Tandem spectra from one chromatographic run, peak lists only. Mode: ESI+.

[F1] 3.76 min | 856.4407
155.082 [131]
186.124 [157]
284.125 [1000]
285.128 [120]
369.214 [303]
397.209 [558]
398.212 [104]
496.277 [139]
643.331 [170]
856.441 [952]

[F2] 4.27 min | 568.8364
70.065 [171]
129.102 [61]
133.061 [49]
213.087 [92]
226.119 [185]
230.113 [1000]
231.116 [107]
339.203 [103]
468.246 [155]
568.837 [478]

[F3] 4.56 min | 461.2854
70.065 [65]
110.071 [1000]
111.075 [53]
138.067 [52]
178.134 [284]
223.156 [370]
251.151 [500]
252.154 [52]
433.294 [68]
461.289 [496]

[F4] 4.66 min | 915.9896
229.155 [68]
263.139 [168]
326.171 [86]
489.235 [239]
490.240 [77]
751.366 [1000]
752.370 [406]
753.373 [118]
852.482 [164]
853.485 [69]

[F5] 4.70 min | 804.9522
155.081 [149]
229.154 [1000]
230.158 [121]
302.150 [99]
308.196 [60]
376.223 [67]
530.297 [989]
531.300 [316]
532.302 [50]
638.352 [44]

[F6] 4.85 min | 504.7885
70.065 [227]
101.071 [46]
213.087 [90]
226.119 [150]
229.155 [46]
230.114 [1000]
231.117 [98]
339.203 [65]
468.247 [51]
504.789 [46]

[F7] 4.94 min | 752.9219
70.065 [158]
215.139 [269]
217.134 [174]
227.103 [278]
245.129 [159]
344.182 [1000]
588.304 [142]
653.362 [171]
751.372 [199]
752.924 [130]

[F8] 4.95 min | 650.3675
70.065 [179]
129.102 [60]
213.087 [106]
226.118 [136]
230.113 [1000]
231.116 [113]
292.165 [56]
339.203 [72]
468.246 [99]
650.368 [828]

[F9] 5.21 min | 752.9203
70.065 [146]
215.139 [1000]
216.143 [116]
226.119 [185]
316.187 [130]
340.162 [332]
453.247 [219]
653.363 [588]
654.366 [210]
752.923 [345]

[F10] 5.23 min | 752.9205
70.065 [142]
215.140 [1000]
216.143 [107]
226.119 [194]
316.188 [149]
340.163 [326]
453.247 [217]
653.364 [568]
654.367 [209]
752.923 [371]

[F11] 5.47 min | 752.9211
70.065 [208]
215.139 [1000]
226.119 [162]
263.139 [179]
296.198 [295]
340.162 [195]
360.192 [753]
653.362 [398]
654.363 [182]
752.921 [454]

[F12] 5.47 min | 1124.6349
342.181 [91]
344.183 [107]
455.266 [103]
583.325 [281]
584.327 [84]
781.462 [131]
782.464 [62]
926.498 [367]
927.501 [181]
1124.635 [1000]

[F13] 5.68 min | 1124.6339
342.181 [93]
344.182 [106]
455.265 [122]
583.325 [373]
584.328 [118]
781.461 [172]
782.465 [71]
926.498 [380]
927.501 [196]
1124.635 [1000]

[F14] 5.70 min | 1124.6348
342.181 [102]
344.181 [108]
455.265 [136]
583.324 [405]
584.327 [136]
781.461 [186]
782.465 [74]
926.497 [374]
927.500 [191]
1124.634 [1000]

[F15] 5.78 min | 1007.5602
229.154 [110]
383.229 [890]
384.231 [174]
627.352 [252]
781.460 [94]
889.480 [1000]
890.483 [546]
891.488 [162]
926.497 [189]
927.501 [100]

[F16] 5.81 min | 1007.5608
229.155 [128]
383.229 [932]
384.231 [190]
627.351 [213]
628.354 [84]
781.462 [82]
889.480 [1000]
890.484 [510]
891.487 [139]
926.498 [161]

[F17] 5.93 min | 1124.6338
342.181 [108]
344.182 [120]
455.265 [145]
583.324 [548]
584.327 [179]
781.462 [324]
782.465 [141]
926.500 [603]
927.503 [306]
1124.636 [1000]

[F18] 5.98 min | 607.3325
70.065 [178]
136.075 [95]
183.149 [73]
185.165 [85]
213.087 [72]
213.160 [90]
230.113 [1000]
231.117 [109]
337.223 [119]
607.334 [153]

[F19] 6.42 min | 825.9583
227.103 [308]
229.154 [253]
230.113 [313]
296.197 [182]
344.182 [886]
345.187 [197]
583.323 [203]
725.418 [594]
726.423 [214]
825.956 [1000]

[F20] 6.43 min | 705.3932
70.065 [204]
183.150 [88]
211.143 [58]
229.154 [76]
230.114 [1000]
231.116 [147]
244.129 [77]
310.214 [56]
337.223 [74]
705.395 [305]

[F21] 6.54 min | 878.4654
70.065 [89]
215.139 [235]
230.113 [104]
233.095 [64]
245.113 [1000]
246.116 [110]
875.513 [271]
876.017 [341]
876.516 [268]
878.463 [953]

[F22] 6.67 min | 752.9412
70.065 [114]
116.071 [48]
211.145 [65]
229.155 [138]
230.114 [62]
244.130 [51]
263.139 [323]
360.192 [1000]
361.195 [232]
752.939 [176]

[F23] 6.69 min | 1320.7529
296.197 [29]
395.265 [34]
492.317 [35]
583.322 [44]
926.496 [131]
927.498 [55]
977.583 [53]
978.584 [27]
1320.755 [1000]

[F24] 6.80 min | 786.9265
70.065 [147]
183.149 [106]
211.145 [129]
229.155 [210]
230.114 [1000]
231.117 [123]
310.212 [95]
337.224 [94]
365.219 [79]
786.926 [347]

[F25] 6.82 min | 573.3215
70.065 [314]
110.071 [214]
171.077 [142]
183.150 [78]
219.080 [156]
229.155 [1000]
230.158 [140]
247.076 [81]
348.206 [78]
573.322 [372]

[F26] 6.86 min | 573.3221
70.065 [309]
110.072 [189]
171.077 [144]
219.080 [165]
229.155 [1000]
230.158 [133]
247.075 [106]
251.150 [76]
450.289 [100]
573.322 [409]

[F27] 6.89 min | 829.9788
70.065 [101]
229.154 [73]
245.114 [1000]
246.117 [123]
310.211 [59]
424.257 [58]
583.323 [65]
827.430 [151]
828.438 [103]
829.980 [464]

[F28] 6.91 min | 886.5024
70.065 [112]
183.149 [68]
230.114 [1000]
231.117 [111]
245.117 [59]
251.152 [59]
337.223 [118]
365.219 [91]
883.983 [59]
886.501 [917]

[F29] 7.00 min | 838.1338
70.065 [90]
245.113 [1000]
246.117 [127]
340.161 [61]
342.182 [62]
453.246 [65]
583.325 [93]
653.360 [103]
827.431 [57]
838.134 [429]

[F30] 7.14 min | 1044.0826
245.113 [1000]
246.116 [113]
342.181 [57]
373.171 [53]
455.265 [49]
583.323 [137]
827.427 [146]
828.430 [59]
1041.570 [44]
1044.079 [864]

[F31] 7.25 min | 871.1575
70.065 [102]
199.108 [102]
227.102 [259]
245.114 [122]
344.182 [1000]
345.185 [160]
453.246 [116]
583.325 [169]
653.360 [181]
871.156 [961]

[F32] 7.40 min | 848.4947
70.064 [57]
229.154 [57]
245.114 [1000]
246.117 [142]
251.151 [55]
342.182 [49]
455.268 [43]
583.328 [80]
827.433 [41]
848.494 [910]

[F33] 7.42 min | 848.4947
70.065 [87]
229.154 [50]
245.114 [922]
246.116 [99]
251.150 [63]
342.182 [45]
355.160 [40]
583.325 [77]
827.425 [43]
848.495 [1000]

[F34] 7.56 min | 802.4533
70.065 [118]
227.103 [103]
245.114 [200]
263.139 [223]
344.183 [272]
360.192 [1000]
361.196 [244]
799.456 [130]
800.464 [108]
802.447 [109]

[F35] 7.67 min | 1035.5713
229.155 [66]
245.113 [1000]
246.117 [119]
373.172 [88]
583.324 [156]
638.351 [68]
827.429 [218]
828.430 [82]
1032.607 [97]
1035.571 [922]

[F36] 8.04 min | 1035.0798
197.129 [50]
296.196 [86]
344.183 [46]
1035.078 [1000]

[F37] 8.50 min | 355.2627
95.086 [90]
105.070 [95]
107.086 [112]
116.071 [100]
119.086 [144]
133.101 [111]
145.101 [107]
147.117 [117]
159.117 [106]
355.264 [1000]

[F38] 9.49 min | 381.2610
70.065 [25]
171.062 [316]
173.078 [70]
381.261 [1000]

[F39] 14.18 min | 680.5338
231.143 [99]
350.257 [511]
350.759 [229]
351.261 [56]
353.266 [1000]
354.270 [170]
515.394 [283]
515.897 [202]
516.398 [66]

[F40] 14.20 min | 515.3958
112.028 [284]
131.001 [128]
223.049 [201]
231.143 [370]
295.194 [179]
313.204 [107]
350.257 [1000]
350.759 [423]
387.241 [168]
515.394 [361]

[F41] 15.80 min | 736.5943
378.289 [265]
378.791 [128]
379.291 [40]
381.297 [1000]
382.300 [184]
557.440 [173]
557.943 [134]
558.444 [48]

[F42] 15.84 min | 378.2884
112.027 [168]
131.001 [266]
223.049 [118]
245.160 [71]
267.268 [215]
323.226 [241]
341.237 [149]
341.305 [215]
359.318 [85]
378.288 [1000]

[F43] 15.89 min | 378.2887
95.085 [125]
112.029 [195]
131.001 [415]
323.225 [183]
341.236 [197]
341.306 [197]
378.288 [1000]

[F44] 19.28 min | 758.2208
73.046 [626]
147.065 [830]
149.045 [515]
207.032 [332]
221.084 [592]
281.051 [1000]
299.062 [592]
341.017 [491]
359.029 [365]
758.220 [710]

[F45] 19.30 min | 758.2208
73.047 [524]
147.066 [777]
149.045 [486]
207.032 [307]
221.084 [602]
281.051 [1000]
299.062 [543]
341.018 [443]
359.029 [351]
758.220 [759]

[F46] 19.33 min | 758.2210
73.046 [635]
147.065 [800]
149.045 [517]
207.032 [337]
221.084 [620]
281.051 [1000]
299.062 [580]
341.018 [500]
359.028 [343]
758.219 [711]

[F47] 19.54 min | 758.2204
73.046 [638]
147.065 [895]
149.045 [649]
207.032 [364]
221.084 [649]
281.051 [1000]
299.062 [691]
341.018 [487]
359.029 [397]
758.219 [852]

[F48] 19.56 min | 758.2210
73.047 [747]
147.065 [761]
149.045 [526]
221.085 [672]
225.043 [317]
281.051 [1000]
299.062 [540]
341.018 [443]
359.029 [395]
758.220 [770]

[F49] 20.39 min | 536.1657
73.047 [406]
147.066 [625]
149.045 [459]
221.084 [155]
281.051 [1000]
282.052 [194]
299.062 [687]
300.063 [150]
326.967 [173]
503.108 [186]

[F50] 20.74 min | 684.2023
73.047 [1000]
147.065 [713]
149.045 [465]
207.032 [532]
221.085 [862]
281.052 [418]
341.018 [884]
359.029 [577]
429.089 [496]
684.202 [903]

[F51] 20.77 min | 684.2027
73.047 [980]
147.065 [769]
149.045 [465]
207.032 [501]
221.085 [849]
341.018 [915]
355.070 [481]
359.029 [574]
429.089 [596]
684.201 [1000]

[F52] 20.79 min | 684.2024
73.046 [1000]
147.065 [729]
149.045 [425]
207.032 [467]
221.084 [831]
341.018 [953]
355.070 [430]
359.029 [563]
429.088 [443]
684.200 [753]

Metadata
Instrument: impact
Time: 48 h
Run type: medium control
Extract: solid-phase extraction
Medium: LB
Title: Burkholderia trimethoprim LB
MassIVE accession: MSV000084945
